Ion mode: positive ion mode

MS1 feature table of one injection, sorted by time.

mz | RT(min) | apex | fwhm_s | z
145.929 | 0.18 | 4.2e1 | 20 | -
135.945 | 0.25 | 3.0e1 | 29 | -
117.935 | 0.37 | 4.4e1 | 27 | -
128.950 | 0.46 | 5.5e1 | 19 | -
106.992 | 0.51 | 3.0e1 | 11 | -
143.959 | 0.55 | 5.0e1 | 38 | -
186.958 | 0.61 | 3.8e1 | 5 | -
145.929 | 0.62 | 4.2e1 | 8 | -
112.112 | 0.67 | 7.1e1 | 5 | -
129.138 | 0.70 | 7.2e1 | 5 | -
526.894 | 0.71 | 1.1e2 | 3 | -
269.945 | 0.71 | 8.2e1 | 4 | -
415.869 | 0.71 | 7.7e1 | 4 | -
681.814 | 0.71 | 3.1e1 | 3 | -
410.919 | 0.72 | 1.5e2 | 4 | -
183.963 | 0.72 | 1.4e2 | 4 | -
670.829 | 0.72 | 1.4e2 | 4 | -
541.877 | 0.72 | 1.3e2 | 3 | -
427.897 | 0.72 | 1.3e2 | 3 | -
383.922 | 0.72 | 1.3e2 | 3 | -
524.897 | 0.72 | 1.2e2 | 3 | -
672.833 | 0.72 | 1.2e2 | 4 | 1
239.964 | 0.72 | 1.2e2 | 4 | -
412.916 | 0.72 | 1.2e2 | 4 | -
414.876 | 0.72 | 1.1e2 | 3 | -
643.865 | 0.72 | 1.1e2 | 3 | -
328.894 | 0.72 | 1.1e2 | 4 | -
671.829 | 0.72 | 1.1e2 | 3 | -
411.916 | 0.72 | 1.1e2 | 4 | -
216.948 | 0.72 | 1.0e2 | 3 | -
314.918 | 0.72 | 9.2e1 | 3 | -
458.849 | 0.72 | 8.4e1 | 4 | -
572.828 | 0.72 | 8.1e1 | 4 | -
110.312 | 0.72 | 8.0e1 | 3 | -
525.898 | 0.72 | 7.4e1 | 3 | -
466.868 | 0.72 | 7.1e1 | 2 | -
512.882 | 0.72 | 6.1e1 | 3 | -
265.928 | 0.72 | 5.8e1 | 2 | -
514.880 | 0.72 | 5.6e1 | 3 | -
900.785 | 0.72 | 5.4e1 | 4 | -
771.827 | 0.72 | 5.0e1 | 3 | -
626.857 | 0.72 | 4.9e1 | 4 | -
899.783 | 0.72 | 4.9e1 | 3 | -
226.986 | 0.72 | 4.7e1 | 4 | -
152.035 | 0.72 | 4.3e1 | 4 | -
297.938 | 0.72 | 4.3e1 | 2 | -
130.018 | 0.72 | 4.2e1 | 4 | -
574.836 | 0.72 | 4.2e1 | 4 | -
898.786 | 0.72 | 3.9e1 | 4 | -
784.814 | 0.72 | 3.7e1 | 3 | -
116.987 | 0.72 | 3.6e1 | 3 | -
446.864 | 0.72 | 3.6e1 | 3 | -
115.988 | 0.72 | 3.3e1 | 3 | -
882.809 | 0.72 | 3.2e1 | 3 | -
185.959 | 0.72 | 3.2e1 | 3 | -
201.973 | 0.73 | 1.5e2 | 3 | -
413.874 | 0.73 | 1.3e2 | 4 | -
400.898 | 0.73 | 1.2e2 | 4 | -
444.871 | 0.73 | 9.4e1 | 3 | -
100.024 | 0.73 | 7.3e1 | 5 | -
263.931 | 0.73 | 6.8e1 | 4 | -
296.938 | 0.73 | 6.7e1 | 4 | -
123.041 | 0.73 | 6.6e1 | 4 | -
468.875 | 0.73 | 6.0e1 | 3 | -
686.804 | 0.73 | 5.7e1 | 3 | 1
105.003 | 0.73 | 5.7e1 | 4 | -
559.847 | 0.73 | 5.2e1 | 4 | -
222.909 | 0.73 | 4.5e1 | 3 | -
344.867 | 0.73 | 4.4e1 | 4 | -
267.930 | 0.73 | 4.2e1 | 3 | -
769.832 | 0.73 | 3.8e1 | 4 | -
467.873 | 0.73 | 3.6e1 | 3 | -
153.034 | 0.73 | 3.1e1 | 4 | -
284.923 | 0.74 | 6.8e1 | 3 | -
238.883 | 0.74 | 4.5e1 | 3 | -
149.952 | 0.74 | 4.4e1 | 4 | -
442.790 | 0.78 | 7.2e1 | 2 | -
892.497 | 0.79 | 1.4e2 | 2 | -
1133.428 | 0.79 | 8.2e1 | 3 | -
275.845 | 0.84 | 8.6e1 | 2 | -
174.893 | 0.85 | 1.3e2 | 5 | -
642.963 | 0.85 | 4.6e1 | 5 | -
605.005 | 0.85 | 4.2e1 | 2 | -
105.111 | 0.85 | 1.1e2 | 4 | -
120.066 | 0.85 | 3.5e1 | 3 | -
102.055 | 0.87 | 7.9e1 | 3 | -
379.058 | 0.88 | 3.3e1 | 4 | -
455.112 | 0.89 | 7.0e1 | 4 | -
221.027 | 0.89 | 3.5e1 | 5 | -
404.998 | 0.90 | 4.0e1 | 4 | -
191.100 | 0.91 | 5.8e1 | 4 | -
859.115 | 0.92 | 1.3e2 | 4 | -
117.073 | 0.92 | 1.1e2 | 3 | -
176.107 | 0.92 | 4.6e1 | 5 | -
476.154 | 0.93 | 1.4e2 | 3 | -
365.095 | 0.93 | 1.3e2 | 3 | -
163.058 | 0.93 | 1.2e2 | 3 | -
289.089 | 0.93 | 1.1e2 | 4 | -
837.130 | 0.93 | 1.1e2 | 2 | -
462.175 | 0.93 | 5.5e1 | 3 | -
225.014 | 0.93 | 5.0e1 | 5 | -
271.066 | 0.93 | 4.7e1 | 6 | -
238.035 | 0.94 | 1.2e2 | 2 | -
177.039 | 0.94 | 1.2e2 | 3 | -
141.017 | 0.94 | 8.8e1 | 2 | -
1492.312 | 0.94 | 7.7e1 | 2 | -
377.041 | 0.94 | 6.1e1 | 4 | -
545.124 | 0.94 | 5.4e1 | 3 | -
133.058 | 0.94 | 4.6e1 | 6 | -
106.048 | 0.94 | 4.6e1 | 3 | -
351.066 | 0.94 | 4.4e1 | 3 | -
115.037 | 0.94 | 4.2e1 | 3 | -
754.138 | 0.94 | 3.9e1 | 3 | -
564.156 | 0.94 | 3.8e1 | 5 | -
227.063 | 0.94 | 3.7e1 | 2 | -
109.027 | 0.94 | 3.7e1 | 4 | -
428.005 | 0.95 | 1.5e2 | 4 | -
1150.191 | 0.95 | 1.2e2 | 3 | 1
810.071 | 0.95 | 6.3e1 | 4 | -
249.035 | 0.95 | 4.6e1 | 3 | -
134.045 | 0.95 | 4.3e1 | 6 | -
350.045 | 0.96 | 8.8e1 | 8 | -
495.011 | 0.96 | 6.3e1 | 8 | -
349.051 | 0.97 | 8.7e1 | 8 | -
870.978 | 0.98 | 4.2e1 | 3 | -
230.985 | 0.99 | 6.5e1 | 5 | -
601.877 | 0.99 | 4.6e1 | 4 | -
870.961 | 0.99 | 4.0e1 | 11 | -
277.026 | 1.00 | 5.1e1 | 5 | -
788.077 | 1.00 | 3.7e1 | 5 | -
460.199 | 1.01 | 4.9e1 | 4 | -
118.084 | 1.01 | 1.0e2 | 6 | -
467.958 | 1.03 | 5.3e1 | 4 | -
292.082 | 1.04 | 3.9e1 | 4 | -
261.035 | 1.04 | 3.2e1 | 4 | -
443.964 | 1.05 | 4.4e1 | 5 | -
230.990 | 1.07 | 7.1e1 | 6 | -
157.014 | 1.08 | 3.1e1 | 8 | -
318.038 | 1.12 | 5.2e1 | 16 | -
349.052 | 1.12 | 3.5e1 | 8 | -
363.000 | 1.16 | 5.2e1 | 6 | -
350.046 | 1.18 | 3.2e1 | 3 | -
230.987 | 1.18 | 3.6e1 | 2 | -
229.951 | 1.20 | 4.9e1 | 7 | -
346.038 | 1.20 | 3.2e1 | 7 | -
141.016 | 1.22 | 6.4e1 | 5 | -
177.037 | 1.23 | 6.1e1 | 4 | -
294.098 | 1.23 | 5.7e1 | 4 | -
233.056 | 1.23 | 4.3e1 | 7 | -
340.074 | 1.23 | 3.5e1 | 6 | -
292.083 | 1.25 | 4.9e1 | 10 | -
158.959 | 1.28 | 5.6e1 | 6 | -
117.935 | 1.28 | 3.1e1 | 11 | -
130.083 | 1.31 | 1.1e2 | 3 | -
148.043 | 1.31 | 7.6e1 | 15 | -
219.096 | 1.31 | 7.0e1 | 2 | -
277.028 | 1.31 | 5.6e1 | 8 | -
146.092 | 1.32 | 3.5e1 | 3 | -
124.039 | 1.33 | 3.2e1 | 3 | -
334.003 | 1.34 | 4.8e1 | 4 | -
292.080 | 1.36 | 7.2e1 | 13 | -
318.033 | 1.37 | 4.2e1 | 5 | -
128.949 | 1.37 | 3.9e1 | 25 | -
348.047 | 1.40 | 1.0e2 | 3 | -
363.004 | 1.40 | 7.0e1 | 11 | -
445.964 | 1.42 | 3.4e1 | 5 | -
133.031 | 1.43 | 8.4e1 | 5 | -
291.060 | 1.44 | 3.7e1 | 4 | -
360.995 | 1.44 | 3.3e1 | 5 | -
150.056 | 1.45 | 1.2e2 | 7 | -
143.958 | 1.45 | 3.2e1 | 7 | -
251.065 | 1.45 | 8.3e1 | 7 | -
751.054 | 1.45 | 7.8e1 | 5 | -
974.194 | 1.45 | 7.1e1 | 6 | -
294.093 | 1.45 | 5.6e1 | 13 | -
361.004 | 1.45 | 3.6e1 | 9 | -
308.515 | 1.46 | 1.1e2 | 4 | -
130.035 | 1.46 | 8.0e1 | 3 | -
615.168 | 1.46 | 7.4e1 | 5 | -
721.072 | 1.46 | 4.4e1 | 5 | -
162.020 | 1.47 | 1.2e2 | 7 | -
340.073 | 1.47 | 8.5e1 | 8 | -
750.040 | 1.47 | 8.4e1 | 7 | -
1140.094 | 1.47 | 7.5e1 | 6 | 1
737.082 | 1.47 | 6.4e1 | 9 | -
308.590 | 1.47 | 6.2e1 | 5 | -
1139.097 | 1.47 | 4.3e1 | 6 | -
735.081 | 1.48 | 1.5e2 | 9 | -
752.044 | 1.48 | 4.6e1 | 3 | -
697.129 | 1.49 | 1.3e2 | 6 | 1
753.050 | 1.49 | 3.7e1 | 8 | -
1053.154 | 1.50 | 4.3e1 | 5 | -
664.109 | 1.51 | 1.5e2 | 6 | -
524.048 | 1.51 | 3.5e1 | 5 | -
542.059 | 1.51 | 3.6e1 | 4 | -
524.054 | 1.51 | 3.5e1 | 3 | -
482.102 | 1.52 | 1.5e2 | 3 | -
158.002 | 1.54 | 3.1e1 | 12 | -
606.019 | 1.56 | 3.9e1 | 8 | -
364.004 | 1.56 | 3.6e1 | 4 | -
